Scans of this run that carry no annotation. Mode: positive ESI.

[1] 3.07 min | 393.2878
peaks <- data.frame(mz_array = c(86.910, 140.053, 145.029, 149.022, 181.047, 186.140, 232.125, 236.988, 239.811, 248.137, 262.748, 269.757, 278.082, 299.171, 306.947, 310.117, 311.158, 312.100, 312.172, 319.104, 324.076, 324.789, 328.118, 342.954, 347.101, 371.196, 377.146, 391.126),
  intensity_array = c(500, 378, 833, 681, 545, 727, 288, 378, 636, 954, 651, 636, 999, 363, 802, 454, 500, 606, 560, 590, 575, 333, 575, 378, 666, 621, 848, 484))

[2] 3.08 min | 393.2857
peaks <- data.frame(mz_array = c(98.974, 113.127, 124.046, 167.038, 169.014, 169.055, 208.901, 209.051, 223.040, 245.069, 248.103, 251.130, 261.183, 261.286, 266.032, 302.917, 310.215, 311.162, 329.178, 336.259, 336.661, 347.223, 351.090, 352.097, 362.152, 371.714, 376.216, 377.324),
  intensity_array = c(749, 800, 616, 366, 999, 883, 350, 549, 633, 649, 683, 683, 599, 716, 800, 599, 599, 700, 317, 583, 483, 533, 599, 683, 549, 749, 649, 400))

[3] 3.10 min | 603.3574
peaks <- data.frame(mz_array = c(131.082, 140.043, 185.037, 186.977, 187.072, 193.035, 193.082, 207.061, 225.026, 228.084, 237.792, 238.111, 242.051, 248.978, 265.104, 267.110, 271.089, 304.127, 344.105, 379.135, 381.071, 427.125, 519.678, 522.672, 547.147, 595.271, 600.705, 601.203),
  intensity_array = c(605, 591, 591, 647, 703, 830, 690, 605, 746, 859, 633, 605, 872, 619, 746, 999, 619, 732, 633, 605, 591, 633, 732, 746, 661, 690, 675, 760))

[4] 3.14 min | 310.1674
peaks <- data.frame(mz_array = c(107.048, 109.108, 130.959, 167.072, 169.208, 173.081, 205.967, 211.072, 213.115, 221.032, 237.096, 242.051, 249.069, 249.107, 265.104, 267.156, 267.992, 268.080, 274.193, 275.087, 280.942, 280.989, 291.196, 293.210, 295.192),
  intensity_array = c(916, 600, 616, 999, 416, 650, 650, 400, 633, 766, 850, 983, 700, 400, 600, 583, 750, 716, 516, 883, 583, 616, 683, 683, 300))

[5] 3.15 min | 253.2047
peaks <- data.frame(mz_array = c(111.117, 122.998, 135.944, 136.072, 149.012, 194.079, 210.084, 211.095, 211.124, 215.254, 217.089, 224.051, 233.078, 251.124, 251.161),
  intensity_array = c(369, 500, 326, 532, 261, 293, 228, 217, 576, 54, 391, 576, 391, 999, 282))

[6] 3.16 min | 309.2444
peaks <- data.frame(mz_array = c(104.920, 125.888, 171.030, 205.074, 211.072, 211.101, 227.057, 230.026, 235.093, 237.022, 238.046, 261.083, 263.074, 289.137, 307.156),
  intensity_array = c(336, 328, 290, 84, 259, 297, 244, 359, 259, 290, 320, 320, 221, 290, 999))

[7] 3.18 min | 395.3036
peaks <- data.frame(mz_array = c(102.850, 103.058, 149.061, 152.980, 183.069, 194.004, 207.076, 207.102, 208.079, 219.073, 232.956, 245.097, 245.240, 253.092, 264.088, 264.832, 311.158, 314.078, 317.097, 319.191, 319.966, 321.930, 324.907, 326.203, 328.781, 337.154, 382.789, 393.191),
  intensity_array = c(426, 770, 672, 999, 491, 540, 524, 786, 934, 868, 950, 557, 491, 540, 475, 802, 442, 557, 704, 590, 917, 835, 573, 868, 622, 459, 917, 590))

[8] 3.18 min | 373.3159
peaks <- data.frame(mz_array = c(95.086, 99.867, 109.063, 109.100, 118.891, 119.083, 121.101, 123.084, 123.117, 133.088, 135.127, 144.070, 151.151, 152.150, 153.025, 168.991, 175.092, 175.150, 177.112, 181.012, 181.053, 193.160, 211.167, 212.171, 221.142, 251.070, 321.170, 341.195),
  intensity_array = c(160, 168, 343, 262, 179, 171, 157, 179, 157, 211, 168, 160, 160, 164, 153, 190, 179, 328, 160, 186, 175, 510, 999, 368, 160, 157, 200, 164))

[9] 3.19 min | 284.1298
peaks <- data.frame(mz_array = c(98.952, 128.990, 138.108, 161.098, 163.076, 166.093, 174.033, 187.069, 188.173, 209.045, 209.186, 212.102, 223.093, 225.015, 236.122, 239.150, 241.107, 243.027, 243.244, 245.003, 247.023, 261.038, 263.100, 265.140, 265.250, 267.162, 270.130, 282.281),
  intensity_array = c(599, 799, 716, 916, 816, 716, 833, 932, 733, 350, 682, 649, 816, 583, 833, 849, 999, 333, 733, 733, 666, 733, 416, 366, 383, 450, 466, 616))

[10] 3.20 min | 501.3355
peaks <- data.frame(mz_array = c(167.069, 174.030, 193.996, 219.020, 229.125, 247.073, 255.141, 265.130, 271.059, 305.231, 317.998, 368.063, 376.119, 414.120, 414.160, 415.267, 439.129, 441.287, 443.363, 449.779, 464.927, 481.167, 483.177, 487.187, 492.259, 498.175, 499.166, 499.690),
  intensity_array = c(524, 819, 426, 590, 999, 671, 770, 573, 557, 491, 410, 671, 540, 426, 590, 655, 590, 540, 737, 508, 852, 491, 623, 393, 819, 426, 475, 590))

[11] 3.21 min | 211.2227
peaks <- data.frame(mz_array = c(80.004, 119.086, 131.050, 137.097, 153.094, 175.153, 177.051, 181.090, 182.085, 195.111, 199.075, 209.151),
  intensity_array = c(688, 655, 917, 507, 802, 540, 704, 999, 606, 638, 769, 655))

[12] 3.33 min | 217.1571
peaks <- data.frame(mz_array = c(123.093, 151.113, 159.124, 172.091, 215.089, 215.130),
  intensity_array = c(764, 441, 514, 661, 999, 735))

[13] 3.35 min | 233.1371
peaks <- data.frame(mz_array = c(99.917, 111.081, 126.138, 132.068, 139.049, 156.094, 162.039, 176.015, 176.121, 177.006, 187.961, 191.973, 192.976, 194.995, 200.067, 209.981, 224.039, 225.044, 227.063, 229.107, 231.075),
  intensity_array = c(531, 468, 765, 874, 656, 562, 515, 500, 546, 624, 702, 531, 515, 874, 734, 390, 702, 999, 780, 593, 765))

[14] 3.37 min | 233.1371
peaks <- data.frame(mz_array = c(126.018, 180.064, 187.974, 207.059, 207.959, 211.995, 213.092, 216.158, 231.180),
  intensity_array = c(666, 333, 841, 999, 719, 386, 350, 210, 754))

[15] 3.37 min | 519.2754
peaks <- data.frame(mz_array = c(181.053, 184.058, 185.080, 205.835, 209.088, 211.136, 225.149, 250.957, 285.066, 316.113, 321.103, 321.210, 363.167, 365.237, 380.900, 402.118, 429.225, 433.825, 446.116, 448.144, 458.812, 465.146, 480.313, 481.111, 485.292, 490.500, 517.147),
  intensity_array = c(577, 764, 484, 453, 718, 999, 889, 733, 390, 827, 640, 546, 390, 764, 328, 983, 531, 390, 172, 515, 577, 546, 312, 500, 500, 655, 577))

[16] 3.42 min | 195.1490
peaks <- data.frame(mz_array = c(100.990, 131.988, 141.976, 148.064, 151.980, 154.978, 161.983, 169.980, 172.982, 174.984, 175.076),
  intensity_array = c(661, 615, 692, 461, 492, 630, 738, 830, 999, 369, 646))

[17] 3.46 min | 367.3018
peaks <- data.frame(mz_array = c(158.966, 191.146, 199.033, 208.105, 251.122, 263.109, 293.169, 309.167, 309.193, 321.114, 325.173, 330.064, 349.195, 352.184, 359.721, 365.140, 365.207),
  intensity_array = c(494, 442, 526, 473, 999, 294, 273, 505, 505, 400, 252, 663, 379, 368, 200, 421, 558))

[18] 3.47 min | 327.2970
peaks <- data.frame(mz_array = c(93.021, 122.038, 143.107, 153.126, 155.102, 209.114, 219.208, 223.061, 266.165, 267.267, 283.162, 285.278, 286.291, 287.096, 291.200, 303.298, 304.290, 309.109, 310.208, 316.131, 325.159),
  intensity_array = c(359, 145, 378, 359, 262, 194, 155, 553, 320, 349, 301, 999, 301, 388, 437, 514, 213, 340, 145, 398, 184))

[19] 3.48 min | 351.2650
peaks <- data.frame(mz_array = c(109.981, 121.060, 122.060, 134.039, 139.078, 166.089, 226.105, 226.959, 235.092, 238.056, 275.120, 290.250, 293.094, 293.132, 293.159, 297.975, 301.095, 302.993, 308.068, 310.170, 315.293, 327.186, 331.993, 346.864, 348.181, 348.976, 349.134, 349.201),
  intensity_array = c(369, 250, 575, 575, 478, 423, 543, 315, 326, 510, 391, 488, 369, 999, 347, 293, 304, 369, 402, 380, 326, 337, 543, 304, 358, 488, 456, 543))

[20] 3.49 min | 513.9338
peaks <- data.frame(mz_array = c(122.058, 170.118, 190.995, 195.050, 209.082, 211.168, 224.087, 249.141, 269.088, 289.115, 295.193, 342.082, 362.099, 371.135, 381.110, 386.106, 398.301, 420.934, 422.095, 455.150, 470.331, 480.797, 495.253, 502.818, 504.783, 505.302, 510.121, 511.313),
  intensity_array = c(524, 548, 500, 463, 487, 414, 475, 475, 402, 536, 524, 487, 438, 560, 512, 512, 719, 438, 451, 500, 463, 438, 560, 572, 779, 694, 451, 999))

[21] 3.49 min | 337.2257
peaks <- data.frame(mz_array = c(168.074, 175.024, 181.050, 200.921, 209.059, 216.896, 266.246, 273.871, 275.078, 275.127, 293.121, 295.056, 300.108, 306.927, 309.158, 335.183, 335.720),
  intensity_array = c(303, 279, 442, 287, 106, 270, 311, 246, 237, 254, 254, 434, 508, 377, 270, 999, 123))

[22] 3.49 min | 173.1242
peaks <- data.frame(mz_array = c(111.077, 115.082, 119.028, 130.961, 132.013, 133.012, 133.108, 133.933, 135.006, 153.957, 155.005, 158.007, 158.117, 161.081, 161.968, 171.064),
  intensity_array = c(682, 634, 999, 571, 777, 381, 777, 698, 444, 745, 698, 856, 174, 809, 840, 555))

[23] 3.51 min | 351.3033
peaks <- data.frame(mz_array = c(122.034, 151.118, 175.071, 189.045, 191.081, 214.110, 228.120, 229.005, 232.083, 235.091, 237.096, 251.121, 270.798, 275.695, 289.101, 289.183, 290.979, 293.179, 294.138, 297.872, 303.080, 304.106, 305.044, 311.215, 312.150, 330.871, 347.699, 349.176),
  intensity_array = c(642, 428, 928, 678, 518, 803, 732, 999, 767, 803, 571, 875, 839, 464, 839, 839, 821, 446, 660, 982, 482, 536, 785, 553, 482, 446, 839, 536))

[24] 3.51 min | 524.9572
peaks <- data.frame(mz_array = c(121.062, 133.090, 182.050, 200.975, 254.141, 267.101, 276.177, 292.202, 298.174, 299.093, 308.885, 311.085, 360.775, 368.171, 417.061, 417.793, 434.082, 442.116, 451.123, 463.016, 482.998, 486.332, 514.305, 516.157, 516.803, 522.205, 522.791, 523.267),
  intensity_array = c(709, 983, 870, 758, 612, 644, 838, 644, 612, 580, 580, 709, 612, 612, 741, 983, 951, 999, 709, 709, 774, 741, 774, 774, 774, 612, 741, 660))

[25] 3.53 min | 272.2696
peaks <- data.frame(mz_array = c(94.080, 95.934, 97.062, 116.966, 122.067, 131.048, 133.099, 137.002, 143.086, 159.086, 170.092, 170.926, 171.079, 172.085, 173.097, 178.846, 198.119, 200.110, 211.116, 213.125, 213.145, 214.081, 214.145, 216.141, 236.196, 254.138, 259.992, 264.111),
  intensity_array = c(367, 376, 350, 495, 384, 307, 444, 282, 384, 436, 359, 419, 999, 436, 282, 316, 359, 427, 350, 760, 393, 367, 359, 359, 324, 393, 478, 572))

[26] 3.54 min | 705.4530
peaks <- data.frame(mz_array = c(136.049, 137.058, 140.044, 177.093, 181.051, 195.098, 215.142, 264.111, 269.121, 323.142, 343.054, 343.100, 344.109, 345.166, 346.153, 368.851, 370.097, 373.162, 393.235, 410.977, 440.223, 481.120, 482.500, 530.517, 568.653, 612.250, 667.701, 702.740),
  intensity_array = c(335, 342, 329, 376, 999, 294, 253, 342, 322, 280, 301, 807, 315, 410, 370, 280, 240, 329, 294, 240, 253, 315, 240, 246, 335, 465, 274, 267))

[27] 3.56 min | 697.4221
peaks <- data.frame(mz_array = c(107.050, 125.061, 203.961, 228.141, 238.839, 245.200, 255.068, 275.101, 276.075, 291.128, 301.990, 321.167, 346.135, 349.151, 394.095, 412.123, 431.152, 458.186, 459.149, 549.118, 587.539, 601.028, 622.136, 634.850, 635.332, 659.694, 674.732, 694.153),
  intensity_array = c(703, 703, 531, 656, 453, 578, 640, 906, 515, 797, 546, 999, 671, 453, 562, 624, 578, 609, 515, 468, 859, 593, 484, 578, 468, 593, 687, 531))

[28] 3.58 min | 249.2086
peaks <- data.frame(mz_array = c(96.876, 99.002, 123.854, 123.991, 128.952, 137.095, 141.188, 151.873, 158.064, 171.119, 175.071, 177.043, 185.787, 203.104, 207.102, 209.964, 230.050, 233.084, 247.057, 247.127),
  intensity_array = c(368, 210, 381, 237, 315, 841, 552, 407, 118, 657, 315, 565, 315, 578, 145, 526, 644, 512, 486, 999))

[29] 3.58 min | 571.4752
peaks <- data.frame(mz_array = c(149.097, 167.075, 177.115, 184.072, 279.155, 296.192, 318.918, 325.105, 331.174, 335.195, 342.202, 407.149, 413.250, 442.078, 449.957, 453.204, 457.262, 467.251, 495.151, 507.330, 521.359, 525.159, 526.012, 561.336, 568.841, 568.859, 569.346, 569.847),
  intensity_array = c(476, 430, 488, 523, 395, 407, 418, 441, 523, 557, 418, 569, 569, 453, 534, 430, 569, 464, 500, 418, 488, 697, 488, 464, 999, 476, 778, 662))

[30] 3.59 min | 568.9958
peaks <- data.frame(mz_array = c(105.069, 127.076, 143.105, 184.064, 199.069, 207.073, 208.146, 219.141, 225.113, 227.138, 233.118, 237.001, 254.144, 267.091, 275.129, 313.018, 372.048, 398.353, 449.227, 469.111, 493.408, 496.786, 526.838, 531.929, 549.305, 556.503, 560.841, 567.313),
  intensity_array = c(622, 753, 608, 608, 579, 738, 883, 680, 637, 608, 753, 781, 651, 680, 651, 637, 781, 724, 709, 608, 781, 738, 709, 709, 854, 709, 608, 999))

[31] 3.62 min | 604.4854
peaks <- data.frame(mz_array = c(245.088, 254.131, 257.103, 278.052, 280.076, 294.202, 300.095, 330.961, 331.120, 373.097, 377.924, 380.004, 385.227, 395.004, 410.162, 412.939, 427.158, 431.082, 520.659, 543.092, 543.162, 553.262, 559.184, 567.661, 586.059, 601.379, 601.849, 602.362),
  intensity_array = c(585, 505, 517, 390, 425, 459, 494, 379, 402, 459, 585, 402, 402, 402, 551, 517, 436, 494, 700, 402, 413, 448, 436, 505, 574, 390, 861, 999))

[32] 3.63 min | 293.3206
peaks <- data.frame(mz_array = c(97.857, 119.108, 122.056, 137.037, 141.089, 141.993, 160.004, 160.134, 161.058, 164.978, 165.006, 192.088, 247.082, 253.064, 273.219, 274.210, 275.160, 277.101, 291.163, 291.220),
  intensity_array = c(105, 300, 155, 265, 160, 65, 240, 999, 250, 210, 230, 210, 135, 140, 365, 165, 245, 225, 225, 145))

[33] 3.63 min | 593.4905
peaks <- data.frame(mz_array = c(115.074, 131.048, 133.044, 166.982, 177.123, 197.056, 203.071, 211.145, 226.207, 232.128, 239.144, 243.030, 277.098, 283.175, 284.163, 291.791, 295.105, 307.166, 313.198, 429.171, 449.227, 453.263, 463.232, 527.729, 537.358, 542.666, 559.268, 590.859),
  intensity_array = c(215, 211, 196, 255, 274, 206, 255, 220, 294, 279, 225, 196, 196, 215, 211, 206, 201, 999, 206, 201, 215, 215, 362, 274, 206, 201, 211, 250))

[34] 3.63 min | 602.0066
peaks <- data.frame(mz_array = c(133.087, 145.056, 197.006, 253.105, 263.885, 265.169, 285.114, 309.109, 313.089, 325.116, 378.199, 388.146, 413.008, 425.137, 428.401, 452.163, 466.138, 493.126, 499.082, 526.496, 549.202, 549.851, 564.184, 565.175, 565.265, 592.376, 593.840, 599.288),
  intensity_array = c(671, 909, 835, 611, 879, 730, 566, 581, 581, 999, 537, 551, 671, 820, 685, 626, 685, 641, 835, 671, 626, 939, 551, 849, 715, 641, 566, 611))

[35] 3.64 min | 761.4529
peaks <- data.frame(mz_array = c(110.052, 125.061, 140.046, 173.058, 181.048, 189.130, 194.079, 205.091, 217.084, 223.073, 229.128, 249.107, 325.101, 326.100, 343.102, 345.109, 385.160, 401.164, 444.160, 531.883, 545.200, 546.920, 617.272, 629.672, 666.611, 668.238, 669.187, 747.505),
  intensity_array = c(276, 254, 348, 270, 999, 232, 237, 254, 337, 265, 276, 276, 260, 265, 839, 237, 237, 287, 298, 287, 232, 232, 375, 287, 260, 276, 265, 270))

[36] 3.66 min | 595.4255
peaks <- data.frame(mz_array = c(99.921, 108.051, 115.948, 122.923, 131.050, 133.045, 138.063, 139.073, 141.955, 159.084, 173.062, 187.078, 197.062, 197.090, 260.081, 277.091, 283.167, 307.168, 325.170, 332.168, 349.181, 352.154, 355.222, 361.175, 379.202, 415.211, 435.933, 506.587),
  intensity_array = c(430, 382, 471, 439, 366, 366, 447, 487, 349, 341, 439, 366, 390, 341, 349, 374, 999, 617, 430, 349, 357, 374, 357, 357, 374, 374, 422, 357))

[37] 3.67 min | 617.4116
peaks <- data.frame(mz_array = c(133.094, 142.926, 177.046, 210.119, 220.064, 255.103, 271.089, 276.955, 279.088, 299.141, 316.039, 319.110, 319.145, 319.899, 332.135, 335.184, 345.095, 402.162, 434.053, 461.207, 481.888, 485.200, 532.944, 543.139, 587.394, 594.174, 614.359, 615.242),
  intensity_array = c(294, 273, 426, 349, 301, 286, 265, 265, 273, 280, 314, 377, 349, 294, 307, 314, 314, 314, 301, 294, 349, 314, 280, 405, 273, 286, 314, 999))

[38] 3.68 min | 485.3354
peaks <- data.frame(mz_array = c(165.128, 175.011, 181.042, 199.114, 201.135, 208.939, 253.070, 261.109, 264.949, 284.090, 308.878, 309.183, 317.122, 331.117, 343.065, 358.153, 398.865, 417.256, 433.220, 438.313, 441.150, 441.739, 442.154, 443.157, 445.225, 453.289, 474.812, 483.304),
  intensity_array = c(275, 316, 341, 375, 325, 300, 358, 391, 366, 458, 325, 391, 416, 366, 308, 283, 283, 316, 283, 358, 516, 341, 999, 658, 608, 358, 508, 358))

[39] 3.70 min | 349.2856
peaks <- data.frame(mz_array = c(93.899, 93.960, 107.044, 187.178, 195.123, 231.059, 239.224, 252.893, 254.833, 259.123, 291.125, 293.132, 313.163, 314.058, 315.169, 320.134, 323.224, 327.225, 329.107, 329.988, 333.191, 347.183, 347.257),
  intensity_array = c(672, 236, 236, 999, 309, 472, 781, 545, 436, 454, 835, 508, 654, 890, 708, 617, 908, 726, 617, 708, 617, 527, 399))

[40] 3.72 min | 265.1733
peaks <- data.frame(mz_array = c(103.054, 106.044, 115.048, 117.074, 146.071, 156.056, 167.046, 172.924, 173.061, 178.997, 180.050, 181.048, 187.078, 190.061, 203.065, 205.086, 206.084, 211.035, 214.040, 217.088, 220.072, 236.979, 244.889, 244.994, 246.813, 249.113, 252.121, 263.190),
  intensity_array = c(341, 291, 297, 278, 259, 285, 335, 297, 588, 360, 285, 120, 285, 196, 272, 999, 303, 316, 259, 259, 329, 196, 253, 247, 164, 259, 63, 202))

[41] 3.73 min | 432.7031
peaks <- data.frame(mz_array = c(131.048, 133.087, 140.051, 199.126, 205.091, 216.114, 219.123, 240.740, 245.119, 246.145, 249.107, 265.101, 265.944, 280.136, 298.834, 327.294, 331.178, 335.217, 337.132, 359.099, 372.113, 373.062, 397.182, 402.114, 403.132, 415.246, 425.884, 430.207),
  intensity_array = c(900, 819, 700, 800, 779, 999, 919, 659, 600, 719, 959, 760, 560, 919, 639, 959, 800, 859, 659, 619, 619, 760, 739, 600, 739, 639, 819, 839))

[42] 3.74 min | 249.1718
peaks <- data.frame(mz_array = c(99.877, 100.992, 105.075, 107.048, 127.921, 130.134, 134.002, 149.095, 152.125, 152.179, 158.966, 169.050, 175.066, 177.057, 190.215, 191.105, 192.039, 192.116, 206.121, 212.981, 221.034, 221.109, 221.962, 224.048, 229.107, 233.029, 247.170, 247.192),
  intensity_array = c(661, 918, 532, 822, 580, 548, 838, 564, 725, 950, 596, 596, 709, 822, 934, 612, 580, 564, 709, 612, 612, 612, 580, 677, 693, 693, 612, 999))

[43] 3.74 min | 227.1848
peaks <- data.frame(mz_array = c(93.069, 95.086, 114.956, 119.991, 140.987, 157.987, 163.120, 163.952, 181.122, 186.955, 209.122, 209.151, 210.111, 212.015, 225.113),
  intensity_array = c(456, 911, 666, 666, 999, 280, 894, 719, 666, 526, 648, 771, 666, 701, 631))

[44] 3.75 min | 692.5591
peaks <- data.frame(mz_array = c(139.035, 179.058, 183.061, 209.076, 265.111, 304.259, 316.120, 332.124, 339.122, 409.187, 449.830, 463.259, 464.884, 475.575, 491.156, 536.684, 577.846, 623.317, 632.481, 634.329, 644.209, 646.220, 648.524, 661.929, 670.804, 690.132, 690.435, 690.922),
  intensity_array = c(299, 427, 401, 324, 384, 307, 453, 307, 307, 316, 495, 359, 478, 342, 333, 307, 384, 324, 367, 393, 316, 393, 376, 376, 350, 401, 359, 999))

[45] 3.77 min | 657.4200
peaks <- data.frame(mz_array = c(123.005, 157.060, 181.049, 182.050, 209.079, 215.071, 288.929, 289.125, 299.151, 325.044, 339.115, 343.101, 345.036, 357.223, 377.815, 385.125, 388.977, 411.250, 424.177, 485.213, 503.291, 548.079, 560.582, 592.948, 601.261, 603.933, 608.165, 655.413),
  intensity_array = c(139, 153, 999, 306, 153, 146, 160, 146, 149, 174, 185, 448, 156, 171, 412, 135, 149, 181, 156, 142, 160, 192, 139, 139, 181, 185, 199, 149))

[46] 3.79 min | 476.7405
peaks <- data.frame(mz_array = c(133.082, 155.099, 177.109, 199.095, 201.110, 209.019, 221.056, 221.107, 221.136, 221.163, 237.114, 243.157, 251.178, 254.141, 272.083, 285.003, 329.233, 339.155, 346.042, 351.176, 354.225, 364.291, 373.101, 389.837, 445.024, 453.903, 459.234, 460.267),
  intensity_array = c(297, 639, 999, 297, 215, 247, 272, 272, 253, 341, 228, 303, 253, 322, 272, 272, 253, 228, 285, 291, 297, 240, 266, 253, 278, 253, 272, 221))

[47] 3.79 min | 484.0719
peaks <- data.frame(mz_array = c(169.084, 177.113, 184.067, 207.065, 221.144, 233.081, 243.052, 243.161, 244.161, 245.047, 246.079, 246.889, 248.034, 265.108, 265.153, 287.184, 340.711, 367.995, 380.000, 407.226, 446.154, 451.175, 457.160, 466.254, 469.249, 481.229, 482.268, 482.310),
  intensity_array = c(464, 607, 535, 500, 845, 583, 571, 642, 511, 583, 476, 488, 618, 583, 631, 618, 690, 464, 547, 488, 476, 511, 547, 464, 511, 547, 999, 571))

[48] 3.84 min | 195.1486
peaks <- data.frame(mz_array = c(87.912, 109.104, 110.008, 121.101, 127.070, 128.983, 135.041, 149.190, 151.098, 152.059, 154.985, 156.978, 165.049, 169.973, 173.066, 178.014),
  intensity_array = c(829, 677, 999, 745, 677, 677, 660, 288, 525, 829, 694, 609, 931, 863, 677, 880))

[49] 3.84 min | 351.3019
peaks <- data.frame(mz_array = c(97.056, 145.144, 175.116, 179.058, 190.039, 215.025, 221.042, 232.987, 252.210, 261.042, 262.023, 271.132, 276.240, 277.081, 288.064, 289.149, 290.877, 300.291, 305.176, 308.060, 309.721, 317.175, 321.117, 349.195),
  intensity_array = c(710, 79, 565, 368, 579, 381, 434, 565, 355, 552, 776, 368, 539, 565, 526, 513, 513, 329, 500, 316, 434, 473, 670, 999))

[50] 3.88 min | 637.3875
peaks <- data.frame(mz_array = c(125.092, 154.095, 167.108, 197.059, 220.985, 222.060, 251.162, 279.151, 288.094, 291.155, 294.970, 295.196, 304.134, 313.145, 314.110, 327.113, 352.195, 481.901, 539.181, 557.143, 579.196, 582.711, 583.115, 591.059, 614.225, 617.291, 630.366, 635.269),
  intensity_array = c(672, 655, 835, 704, 720, 688, 672, 655, 934, 770, 688, 606, 606, 770, 622, 704, 737, 622, 999, 835, 639, 917, 868, 770, 622, 672, 672, 950))

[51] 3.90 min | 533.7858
peaks <- data.frame(mz_array = c(77.944, 119.050, 133.030, 133.087, 135.907, 155.099, 175.100, 221.140, 232.142, 243.148, 265.165, 267.133, 296.195, 297.045, 322.116, 339.907, 359.023, 375.953, 378.063, 421.052, 450.269, 468.279, 485.143, 486.990, 495.204, 500.505, 513.813, 531.305),
  intensity_array = c(605, 681, 741, 787, 605, 787, 635, 741, 863, 757, 757, 590, 575, 605, 605, 635, 727, 605, 893, 999, 711, 621, 757, 711, 575, 741, 605, 787))

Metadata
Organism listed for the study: Homo sapiens
Instrument: maXis
Study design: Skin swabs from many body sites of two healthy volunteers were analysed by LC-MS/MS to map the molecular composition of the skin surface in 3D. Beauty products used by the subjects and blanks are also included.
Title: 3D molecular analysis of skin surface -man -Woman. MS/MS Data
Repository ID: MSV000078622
